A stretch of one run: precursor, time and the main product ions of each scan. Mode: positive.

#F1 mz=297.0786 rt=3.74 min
weak [below 20%]: 251.077	195.086	223.076	189.102	173.119	121.060	279.204
strong [above 20% of base peak]: 279.069	225.057	280.069

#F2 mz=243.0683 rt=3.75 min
weak [below 20%]: 228.044	225.060	197.057	215.071	200.050	241.053	229.047	169.068	230.036
strong [above 20% of base peak]: 243.067

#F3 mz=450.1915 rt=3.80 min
weak [below 20%]: 280.110
strong [above 20% of base peak]: 372.162	373.151	291.100	279.104	435.173	317.088	303.104	321.110	448.273

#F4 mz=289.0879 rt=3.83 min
weak [below 20%]: 261.095	262.096	274.100	215.081	218.080	169.062	243.072	226.078	246.073
strong [above 20% of base peak]: 289.087

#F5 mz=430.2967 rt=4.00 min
weak [below 20%]: 316.097	417.136	319.096	131.084	343.107	197.127	287.071
strong [above 20% of base peak]: 317.086	318.086	411.130

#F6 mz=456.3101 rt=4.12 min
weak [below 20%]: 439.163	230.069	414.293	131.082	314.285	121.073	330.081
strong [above 20% of base peak]: 313.272	373.144	291.101

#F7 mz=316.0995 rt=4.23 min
weak [below 20%]: 301.087	245.096	291.105	274.088	272.086	275.084
strong [above 20% of base peak]: 304.074	316.100	273.086	276.080

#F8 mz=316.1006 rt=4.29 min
weak [below 20%]: 290.112	301.088	276.083	291.106	274.083	245.095	161.094
strong [above 20% of base peak]: 316.097	304.074	273.090

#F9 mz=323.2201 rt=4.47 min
weak [below 20%]: 305.099	276.104	266.099	321.108
strong [above 20% of base peak]: 303.101	289.087	245.097	261.098	288.081	275.101

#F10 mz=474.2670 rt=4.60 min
strong [above 20% of base peak]: 139.024	201.009	318.104	303.107	472.281	343.099	269.107	279.106	305.121	152.028

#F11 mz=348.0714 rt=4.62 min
weak [below 20%]: 320.075	305.049	334.050	304.046	306.054	321.079	288.050	335.050
strong [above 20% of base peak]: 348.071	333.047

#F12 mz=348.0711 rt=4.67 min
weak [below 20%]: 305.056	334.049	304.049	321.074	335.050	288.052	259.078
strong [above 20% of base peak]: 348.073	333.047	320.075

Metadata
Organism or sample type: Streptomyces sp. QL37
Mass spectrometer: microTOF LC
Preparation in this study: Culture extracts diluted 1:10 and analysed by microTOF LC-MS; media controls diluted 1:10 or 1:100.
Sample: medium: R5 medium; genotype: wild type
Title: Streptomyces species QL37 standards
Accession: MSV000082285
